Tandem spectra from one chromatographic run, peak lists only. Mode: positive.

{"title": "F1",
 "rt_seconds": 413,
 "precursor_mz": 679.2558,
 "mzs": [365.137,337.106,366.138,538.522,338.111,184.069,175.042,537.477,677.371],
 "intensities": [100,62,15,11,8,7,5,5,4]}

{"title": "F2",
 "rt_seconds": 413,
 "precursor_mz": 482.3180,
 "mzs": [341.305,342.306,421.267,464.313,337.106,216.059,465.320,310.311,104.107,480.299,341.259,184.072,125.001,339.287],
 "intensities": [100,43,18,16,13,9,9,7,7,7,6,6,6,5]}

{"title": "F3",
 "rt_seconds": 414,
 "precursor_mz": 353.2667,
 "mzs": [353.268,351.175,331.297,305.934,285.056,335.279,223.095,99.079,145.133,197.113,168.036,230.135,230.783,265.884],
 "intensities": [100,5,4,3,3,3,3,3,3,3,3,3,3,3]}

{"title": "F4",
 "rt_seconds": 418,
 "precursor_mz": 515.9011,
 "mzs": [350.258,350.762,223.046,331.216,131.003,351.246,515.905,112.027,332.215,81.069,231.145,122.105,513.269,124.056],
 "intensities": [100,32,15,9,8,7,6,5,5,5,4,4,4,4]}

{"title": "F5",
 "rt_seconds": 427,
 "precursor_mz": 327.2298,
 "mzs": [327.228,325.198,246.218,325.268,156.058,214.192,322.281,137.132,145.048,145.074,279.038,183.063,285.290,325.141],
 "intensities": [100,18,11,10,9,9,9,8,8,8,8,7,7,7]}

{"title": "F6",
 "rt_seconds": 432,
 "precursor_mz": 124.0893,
 "mzs": [124.087,83.060,99.949,122.070,95.058],
 "intensities": [100,3,1,1,1]}

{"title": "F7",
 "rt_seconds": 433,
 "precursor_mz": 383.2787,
 "mzs": [383.276,291.268,293.289,193.087,226.104,123.077,132.083,240.127,104.048,381.293,195.092,249.148,381.095,233.151],
 "intensities": [100,10,9,9,8,7,7,7,7,7,6,6,6,6]}

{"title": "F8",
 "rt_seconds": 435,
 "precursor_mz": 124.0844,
 "mzs": [124.087,83.059,74.935],
 "intensities": [100,4,1]}

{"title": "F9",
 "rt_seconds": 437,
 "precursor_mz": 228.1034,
 "mzs": [228.105,182.131,164.116,109.076,158.961,198.109,136.089,145.089,125.025,194.096,100.022,146.073,175.992,162.986],
 "intensities": [100,39,14,11,11,11,8,7,6,6,5,5,5,5]}

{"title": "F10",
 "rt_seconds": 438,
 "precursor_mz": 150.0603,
 "mzs": [105.033,150.064,108.908,93.047,128.016],
 "intensities": [100,76,26,19,15]}

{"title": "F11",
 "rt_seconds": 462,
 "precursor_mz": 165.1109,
 "mzs": [124.086,165.114,107.060,123.055,123.088,142.057,106.036,148.089,125.073,120.057],
 "intensities": [100,66,26,16,10,10,8,7,6,6]}

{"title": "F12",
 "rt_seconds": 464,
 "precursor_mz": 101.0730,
 "mzs": [101.070,83.068,84.088],
 "intensities": [100,5,3]}

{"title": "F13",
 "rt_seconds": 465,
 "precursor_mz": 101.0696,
 "mzs": [101.071,98.006,83.083],
 "intensities": [100,12,3]}

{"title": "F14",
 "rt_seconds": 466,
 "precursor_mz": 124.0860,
 "mzs": [124.087,83.062],
 "intensities": [100,2]}

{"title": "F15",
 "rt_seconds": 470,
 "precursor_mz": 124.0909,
 "mzs": [124.087,83.062,116.972,97.079],
 "intensities": [100,2,1,1]}

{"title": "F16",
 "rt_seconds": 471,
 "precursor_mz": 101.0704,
 "mzs": [101.071,83.088],
 "intensities": [100,8]}

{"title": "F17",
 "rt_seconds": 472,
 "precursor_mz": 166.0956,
 "mzs": [166.098,124.088,125.069,125.089,150.065,123.111,126.075,120.083,147.069],
 "intensities": [100,93,7,6,6,5,5,5,5]}

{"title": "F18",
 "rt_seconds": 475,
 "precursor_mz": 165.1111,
 "mzs": [124.088,165.114,148.089,107.060,125.076,126.078,83.061,147.059,148.054,85.038],
 "intensities": [100,50,28,16,11,10,9,8,7,6]}

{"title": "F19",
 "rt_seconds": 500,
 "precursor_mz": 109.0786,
 "mzs": [109.076,98.021,88.008,93.047],
 "intensities": [100,12,9,7]}

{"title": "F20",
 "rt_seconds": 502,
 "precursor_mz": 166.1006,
 "mzs": [166.098,124.088,125.076,148.088,107.059],
 "intensities": [100,77,9,8,7]}

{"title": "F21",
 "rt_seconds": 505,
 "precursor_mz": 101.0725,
 "mzs": [101.072,83.086,91.963],
 "intensities": [100,10,2]}

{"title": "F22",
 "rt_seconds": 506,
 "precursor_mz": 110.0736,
 "mzs": [110.073,106.013,97.013,96.013,88.007,98.017,93.069],
 "intensities": [100,36,18,11,9,9,6]}

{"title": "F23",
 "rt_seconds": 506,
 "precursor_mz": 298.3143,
 "mzs": [298.313,184.889,139.129,185.892,175.099,136.066,240.146,247.248,253.877,250.874,133.067,283.159,170.036,218.165],
 "intensities": [100,24,7,7,7,6,6,5,5,5,5,5,4,4]}

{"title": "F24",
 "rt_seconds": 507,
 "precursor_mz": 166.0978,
 "mzs": [166.100,124.088,148.088,107.062,84.046,149.077,125.083],
 "intensities": [100,79,11,6,6,5,5]}

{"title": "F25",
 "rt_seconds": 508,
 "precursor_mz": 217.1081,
 "mzs": [217.108,174.075,80.950,117.045,90.976,171.090,202.088,189.090,133.045,176.116],
 "intensities": [100,15,13,9,8,7,7,7,6,6]}

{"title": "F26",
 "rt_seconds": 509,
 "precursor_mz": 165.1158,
 "mzs": [165.113,124.088,107.061,125.085,126.050,137.068,138.101,148.089,136.090,121.067,124.934,82.942],
 "intensities": [100,97,17,13,7,6,6,6,6,5,5,5]}

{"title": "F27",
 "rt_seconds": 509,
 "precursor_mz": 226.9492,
 "mzs": [90.978,158.963,117.979,110.067,148.085,186.107,160.087,126.099,81.072,143.958,202.897,189.013,161.943,170.064],
 "intensities": [100,26,11,10,9,9,8,8,7,7,7,7,6,6]}

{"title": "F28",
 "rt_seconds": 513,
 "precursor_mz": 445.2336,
 "mzs": [445.236,443.336,184.880,442.479,443.216,407.988,91.052,263.957,95.032,179.069,439.357,91.119,181.089,235.125],
 "intensities": [100,66,9,9,8,8,7,7,7,7,7,6,6,6]}

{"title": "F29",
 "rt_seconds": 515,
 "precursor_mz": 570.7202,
 "mzs": [570.720,244.168,337.104,226.951,253.146,90.984,248.127,568.560,233.181,339.223,186.124,303.228,117.094,322.198],
 "intensities": [100,18,16,14,14,13,13,12,12,10,10,9,9,9]}

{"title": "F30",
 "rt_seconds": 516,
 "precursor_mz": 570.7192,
 "mzs": [570.719,186.124,244.166,81.032,568.587,175.130,184.887,185.968,291.223,226.959,147.999,264.846,337.098,495.250],
 "intensities": [100,18,12,11,9,9,9,8,8,7,7,6,6,6]}

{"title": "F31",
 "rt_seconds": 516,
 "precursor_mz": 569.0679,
 "mzs": [158.960,186.121,215.145,117.090,157.103,230.161,310.309,135.103,267.177,138.095,538.295,250.111,469.334,183.214],
 "intensities": [100,95,95,90,85,85,83,80,68,57,57,55,55,53]}

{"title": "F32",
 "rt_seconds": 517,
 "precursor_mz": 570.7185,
 "mzs": [570.717,175.135,117.089,305.872,300.292,273.189,291.214,244.166,268.135,568.559,233.173,184.889,460.660,568.477],
 "intensities": [100,9,7,7,7,7,6,6,6,5,5,5,4,4]}

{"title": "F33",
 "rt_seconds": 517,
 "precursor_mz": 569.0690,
 "mzs": [226.951,247.827,310.309,566.573,157.089,158.967,186.911,430.935,258.144,308.226,93.074,128.954,328.338,117.093],
 "intensities": [100,69,57,54,37,37,37,35,33,31,30,30,29,27]}

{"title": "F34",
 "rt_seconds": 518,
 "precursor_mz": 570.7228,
 "mzs": [570.721,117.092,81.031,175.133,248.162,215.146,337.102,247.829,233.173,563.710,331.245,568.864,380.253,267.177],
 "intensities": [100,12,9,9,6,5,5,4,4,4,4,4,3,3]}

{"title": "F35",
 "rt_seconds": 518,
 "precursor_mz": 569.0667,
 "mzs": [186.125,226.944,313.189,346.795,310.310,273.192,336.923,446.465,505.349,423.361,351.148,559.678,158.961,81.029],
 "intensities": [100,50,45,45,40,37,35,34,34,33,32,32,30,29]}

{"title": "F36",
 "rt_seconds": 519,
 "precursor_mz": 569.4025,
 "mzs": [186.123,175.130,233.177,117.088,81.032,215.142,247.833,337.109,228.822,566.624,119.086,569.396,273.171,284.828],
 "intensities": [100,89,67,57,40,40,38,36,35,31,30,30,29,28]}

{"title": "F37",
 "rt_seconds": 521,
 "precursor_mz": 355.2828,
 "mzs": [355.280,218.915,166.095,216.922,293.175,133.086,230.143,245.224,353.316,188.115,338.352,158.967,234.124,310.296],
 "intensities": [100,14,13,10,10,8,8,8,8,8,8,8,7,7]}

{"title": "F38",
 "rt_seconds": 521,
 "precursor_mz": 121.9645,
 "mzs": [121.965,82.064,109.940],
 "intensities": [100,9,7]}

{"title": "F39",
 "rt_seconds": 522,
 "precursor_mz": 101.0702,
 "mzs": [101.071,83.086],
 "intensities": [100,12]}

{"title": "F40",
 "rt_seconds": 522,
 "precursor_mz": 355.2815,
 "mzs": [355.281,184.886,152.007,217.928,353.085,103.019,189.109,226.948,227.134,352.181,232.156,276.162,353.265,101.068],
 "intensities": [100,20,14,12,12,10,10,10,10,10,9,9,9,9]}

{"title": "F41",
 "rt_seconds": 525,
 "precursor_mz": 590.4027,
 "mzs": [587.550,590.400,588.549,588.388,273.189,486.113,90.979,588.882,215.145,247.828,588.480,99.080,505.339,524.363],
 "intensities": [100,57,34,9,9,8,7,6,6,6,5,5,5,5]}

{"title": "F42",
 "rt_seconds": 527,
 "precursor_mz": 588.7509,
 "mzs": [299.137,117.091,81.028,273.182,252.883,233.177,409.773,278.138,235.160,97.057,419.254,243.160,563.383,271.121],
 "intensities": [100,74,46,35,29,26,25,23,22,21,21,21,20,19]}

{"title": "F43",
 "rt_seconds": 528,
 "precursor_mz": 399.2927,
 "mzs": [90.976,378.005,397.290,397.322,124.004,340.148,216.003,397.032,394.201,396.393,117.958,169.016,255.117,280.121],
 "intensities": [100,74,69,51,46,44,43,43,41,41,36,36,36,36]}

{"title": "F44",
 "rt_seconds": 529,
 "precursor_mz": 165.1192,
 "mzs": [124.086,148.086,83.061,107.058,120.068,125.079,149.080],
 "intensities": [100,20,12,10,6,5,5]}

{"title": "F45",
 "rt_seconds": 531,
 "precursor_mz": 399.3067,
 "mzs": [399.309,284.818,90.976,337.098,152.969,232.075,96.077,143.127,259.082,343.955,397.339,149.130,184.889,213.009],
 "intensities": [100,6,5,5,4,4,4,4,4,4,4,4,4,3]}

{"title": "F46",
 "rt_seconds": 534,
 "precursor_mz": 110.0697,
 "mzs": [110.069,97.012,106.015,88.068,102.948],
 "intensities": [100,46,32,9,9]}

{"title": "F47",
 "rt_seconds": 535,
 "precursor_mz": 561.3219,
 "mzs": [310.309,282.278,299.307,561.316,559.379,281.292,309.321,311.305,559.532,184.889,226.947,559.315,327.333,559.229],
 "intensities": [100,74,29,23,23,15,15,12,11,8,7,7,7,6]}

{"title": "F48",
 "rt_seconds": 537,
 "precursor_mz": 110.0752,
 "mzs": [97.008,106.016,88.005,100.013,82.064],
 "intensities": [100,52,27,20,14]}

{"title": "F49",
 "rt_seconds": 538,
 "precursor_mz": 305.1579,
 "mzs": [305.157,303.134,211.133,184.903,211.108,250.147,87.974,104.006,172.990,177.014,231.132,243.140,286.270,212.233],
 "intensities": [100,12,7,6,6,6,5,5,5,5,5,5,5,4]}

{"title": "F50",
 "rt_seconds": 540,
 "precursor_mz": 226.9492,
 "mzs": [90.977,158.960,117.979,148.047,202.968,143.961,119.963,189.111,161.963],
 "intensities": [100,26,10,10,7,7,6,5,4]}

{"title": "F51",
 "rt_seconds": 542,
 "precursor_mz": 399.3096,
 "mzs": [399.306,184.882,397.279,284.815,190.905,327.196,164.079,230.900,182.894,91.981,339.091,304.810,233.059,337.115],
 "intensities": [100,10,7,6,6,6,5,5,4,4,4,4,3,3]}

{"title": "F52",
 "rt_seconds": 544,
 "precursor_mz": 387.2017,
 "mzs": [387.196,216.924,385.251,385.289,101.071,385.214,191.015,184.886,341.188,311.145,329.158,173.124,197.081,190.907],
 "intensities": [100,29,28,25,18,15,15,14,12,11,10,9,9,9]}

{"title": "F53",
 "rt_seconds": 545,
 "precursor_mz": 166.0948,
 "mzs": [166.098,124.086,125.078,107.061,148.088,84.044],
 "intensities": [100,63,7,5,4,3]}

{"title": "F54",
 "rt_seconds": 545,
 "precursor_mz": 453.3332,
 "mzs": [453.332,187.036,195.968,141.129,391.215,377.228,450.252,166.972,87.976,216.919,251.091,199.167,88.082,193.078],
 "intensities": [100,66,12,6,6,6,6,6,6,6,5,5,4,4]}

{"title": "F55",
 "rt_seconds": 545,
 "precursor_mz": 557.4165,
 "mzs": [557.416,555.458,145.089,554.414,554.548,94.072,296.922,220.137,226.959,355.200,469.335,499.761,107.964,353.147],
 "intensities": [100,13,12,11,11,10,10,9,9,9,9,9,9,9]}

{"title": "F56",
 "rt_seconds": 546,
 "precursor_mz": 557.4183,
 "mzs": [554.379,554.855,365.138,554.914,420.892,555.441,158.962,280.259,488.244,553.857,124.044,203.122,271.031,409.843],
 "intensities": [100,75,65,60,57,54,51,51,49,48,45,45,45,45]}

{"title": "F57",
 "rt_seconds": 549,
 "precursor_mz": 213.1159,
 "mzs": [195.015,196.121,202.009,112.093,143.084,90.974,132.071,148.971,169.029,151.999,198.062,172.088,146.083,147.078],
 "intensities": [100,89,89,67,67,64,64,64,64,61,61,56,47,47]}

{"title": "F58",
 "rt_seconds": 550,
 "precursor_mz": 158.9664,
 "mzs": [90.977,117.962,116.965,91.113,158.963],
 "intensities": [100,11,8,5,5]}

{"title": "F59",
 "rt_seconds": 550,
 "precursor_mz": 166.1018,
 "mzs": [124.086,148.086,107.062,83.058,125.081,151.014,84.044,149.091],
 "intensities": [100,12,10,7,7,6,5,5]}

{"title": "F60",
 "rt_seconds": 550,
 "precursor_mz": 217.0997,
 "mzs": [217.103,80.947,90.976,134.074,80.930,124.073,200.095,200.970,158.094,193.042,109.075,188.117,202.120,214.114],
 "intensities": [100,24,5,4,4,3,3,3,3,3,3,3,3,2]}

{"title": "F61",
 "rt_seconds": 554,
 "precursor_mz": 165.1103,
 "mzs": [124.086,165.111,125.069,148.087,150.090,81.049,84.044,133.087],
 "intensities": [100,47,16,16,6,5,4,4]}

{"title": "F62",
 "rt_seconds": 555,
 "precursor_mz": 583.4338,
 "mzs": [583.434,581.271,87.043,299.131,399.930,581.318,494.899,226.951,264.264,99.084,162.996,580.589,79.055,276.828],
 "intensities": [100,55,49,44,41,35,34,30,26,26,26,25,24,23]}

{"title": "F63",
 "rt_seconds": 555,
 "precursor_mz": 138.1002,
 "mzs": [138.101,121.079,97.077,95.063,123.059,124.081,82.066,97.066,98.071,123.077],
 "intensities": [100,14,9,8,8,8,8,7,7,6]}

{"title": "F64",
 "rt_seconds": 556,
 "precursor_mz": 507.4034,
 "mzs": [507.404,505.269,123.040,504.290,505.341,80.948,89.063,233.028,504.381,190.901,503.276,301.024,184.889,170.030],
 "intensities": [100,29,28,26,25,17,16,14,14,13,13,12,11,11]}

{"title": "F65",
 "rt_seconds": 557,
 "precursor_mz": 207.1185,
 "mzs": [165.115,148.086,166.096,191.091,103.051,124.083,192.191,126.076,107.062,147.069,125.106,146.099,167.095,83.061],
 "intensities": [100,51,38,32,25,21,21,20,16,16,16,16,16,15]}

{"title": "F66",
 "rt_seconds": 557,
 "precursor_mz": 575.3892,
 "mzs": [507.401,508.407,90.976,573.360,509.407,257.212,226.947],
 "intensities": [100,22,13,10,5,4,4]}

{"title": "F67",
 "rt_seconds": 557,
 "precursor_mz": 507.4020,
 "mzs": [507.402,505.335,280.000,458.277,373.188,342.152,463.275,401.203,85.117,429.079,223.954,274.107,412.288,446.233],
 "intensities": [100,13,8,7,7,6,6,6,5,5,5,5,5,5]}

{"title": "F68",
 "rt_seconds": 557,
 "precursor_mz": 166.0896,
 "mzs": [124.087,148.088,107.058,149.084,84.044,125.070,125.092],
 "intensities": [100,8,7,6,6,5,5]}

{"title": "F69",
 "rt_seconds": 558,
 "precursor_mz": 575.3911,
 "mzs": [507.402,509.410,573.352,573.446,508.419,90.977,368.994,473.011,507.330,263.956,338.099,393.921,572.140,200.128],
 "intensities": [100,30,21,19,18,16,10,9,9,9,8,8,8,8]}

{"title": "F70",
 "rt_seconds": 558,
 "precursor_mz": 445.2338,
 "mzs": [443.333,443.304,275.125,123.042,443.230,132.989,259.035,277.051,255.058,100.107,95.045,148.091,106.947,299.126],
 "intensities": [100,57,26,22,20,16,15,15,14,14,13,13,12,12]}

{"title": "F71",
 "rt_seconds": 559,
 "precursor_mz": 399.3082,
 "mzs": [399.307,397.294,397.184,282.272,226.953,90.977,239.161,284.815,162.994,295.190,329.185,123.041,190.908,195.098],
 "intensities": [100,12,7,6,6,6,4,4,3,3,3,3,3,3]}

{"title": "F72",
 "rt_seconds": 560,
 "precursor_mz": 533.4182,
 "mzs": [533.418,226.951,530.347,531.345,170.029,282.276,530.842,184.888,518.481,101.069,228.099,317.990,107.963,531.476],
 "intensities": [100,38,20,18,16,16,14,14,13,13,11,11,11,11]}

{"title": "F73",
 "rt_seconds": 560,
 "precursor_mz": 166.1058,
 "mzs": [124.087,148.086,151.011,125.084,126.076,84.045],
 "intensities": [100,14,6,5,5,4]}

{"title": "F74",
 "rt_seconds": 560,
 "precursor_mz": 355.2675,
 "mzs": [216.926,286.086,297.141,337.154,184.993,90.977,147.053,187.082,211.995,197.107,353.165,148.932,338.350,103.076],
 "intensities": [100,80,76,74,68,64,62,60,60,58,58,56,52,50]}

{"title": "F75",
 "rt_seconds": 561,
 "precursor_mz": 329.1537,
 "mzs": [329.158,149.060,158.963,90.976,207.120,137.062,183.058,283.126,253.109,90.953,198.993,182.895,186.997,289.145],
 "intensities": [100,35,30,27,21,13,11,9,8,8,7,7,7,7]}

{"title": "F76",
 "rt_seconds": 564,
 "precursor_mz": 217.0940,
 "mzs": [80.947,177.107,176.118,136.092,147.010,174.041,190.048,200.086,171.077,148.111,82.944],
 "intensities": [100,100,89,78,69,53,51,49,47,42,38]}

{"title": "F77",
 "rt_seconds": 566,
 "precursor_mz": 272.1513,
 "mzs": [272.152,230.142,270.280,148.082,231.141,135.004,145.022,149.064,270.319,214.068,101.058,184.876,254.128,125.091],
 "intensities": [100,31,25,14,14,12,8,8,6,6,6,6,6,5]}

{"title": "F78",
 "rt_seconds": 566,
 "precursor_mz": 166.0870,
 "mzs": [124.086,107.062,125.077,148.088,100.117],
 "intensities": [100,7,7,5,4]}

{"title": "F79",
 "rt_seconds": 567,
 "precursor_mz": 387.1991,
 "mzs": [387.200,385.257,216.921,123.041,80.949,341.187,90.979,210.127,343.228,137.061,197.082,252.874,347.134,385.181],
 "intensities": [100,65,20,18,17,16,15,12,12,11,10,9,9,9]}

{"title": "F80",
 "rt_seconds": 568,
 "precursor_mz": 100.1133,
 "mzs": [100.110,81.382,83.078],
 "intensities": [100,14,7]}

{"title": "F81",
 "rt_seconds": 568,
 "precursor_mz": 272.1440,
 "mzs": [230.137,231.129,270.293,135.001,189.109,254.245,148.082,189.092,256.117,149.071,170.091,255.143,165.093,150.061],
 "intensities": [100,79,44,42,34,30,24,19,17,17,16,16,15,14]}

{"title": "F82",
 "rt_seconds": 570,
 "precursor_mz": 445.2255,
 "mzs": [445.232,443.336,389.161,399.233,443.233,177.027,315.102,333.098,197.083,174.107,207.093,263.955,313.126,121.099],
 "intensities": [100,27,12,10,9,6,6,6,5,5,5,5,5,5]}

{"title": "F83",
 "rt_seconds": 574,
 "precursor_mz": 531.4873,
 "mzs": [531.486,226.950,529.450,124.088,297.119,509.806,529.285,341.179,436.966,93.071,216.126,348.973,398.188,528.422],
 "intensities": [100,30,11,6,6,6,6,6,6,6,6,6,6,6]}

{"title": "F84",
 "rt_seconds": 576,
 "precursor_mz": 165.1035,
 "mzs": [124.086,107.060,148.086,85.043,149.093,84.044,125.075,123.089,83.058],
 "intensities": [100,10,10,8,7,5,5,5,4]}

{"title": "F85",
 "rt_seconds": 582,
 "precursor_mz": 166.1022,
 "mzs": [124.087,148.087,125.076,84.044],
 "intensities": [100,11,5,5]}

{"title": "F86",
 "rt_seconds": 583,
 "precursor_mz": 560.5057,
 "mzs": [560.511,87.044,295.922,557.274,558.369,558.424,485.496,264.251,513.213,100.114,521.396,557.504,337.109,251.168],
 "intensities": [100,11,9,9,9,9,8,8,8,7,7,7,7,6]}

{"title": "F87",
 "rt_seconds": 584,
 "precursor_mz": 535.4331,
 "mzs": [535.428,264.270,520.506,282.279,521.506,265.271,533.248,533.386,217.045,238.086,520.444,533.285,277.140,301.139],
 "intensities": [100,76,50,31,15,14,11,9,8,7,7,7,7,7]}

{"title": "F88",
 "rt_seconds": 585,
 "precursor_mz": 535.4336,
 "mzs": [535.434,264.267,520.511,521.512,282.275,252.265,502.502,533.362,265.269,283.282,257.213],
 "intensities": [100,81,63,13,13,9,9,6,5,4,4]}

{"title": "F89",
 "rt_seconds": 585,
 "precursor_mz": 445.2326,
 "mzs": [445.236,443.330,333.105,443.223,443.286,389.163,399.240,390.169,384.207,193.083,310.128,177.028,215.081,272.147],
 "intensities": [100,28,7,7,6,6,5,4,3,3,3,3,3,3]}

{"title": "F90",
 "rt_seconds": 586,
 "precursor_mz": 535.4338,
 "mzs": [264.268,535.430,520.509,265.271,282.279,252.267,521.510,533.384,502.493,256.262],
 "intensities": [100,46,43,16,15,13,11,10,8,4]}

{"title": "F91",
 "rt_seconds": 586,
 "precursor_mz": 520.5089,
 "mzs": [264.267,520.502,265.271,282.278,124.087,254.252,518.308,517.346,391.177,316.128,422.221,445.337,517.442,205.083],
 "intensities": [100,60,33,33,21,15,15,13,12,11,11,11,11,10]}

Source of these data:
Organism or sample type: Homo sapiens
Instrument: impact
Study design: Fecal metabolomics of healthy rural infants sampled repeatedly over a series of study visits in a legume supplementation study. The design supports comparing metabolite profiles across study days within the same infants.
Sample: time: day 12; clinical group: healthy; method: C18 reverse phase, ESI positive, Maxis Impact HD; extract: ethanol-water (9:1); material: feces
Study: Malawi Legume Study
Tags: Stool, metabolomics
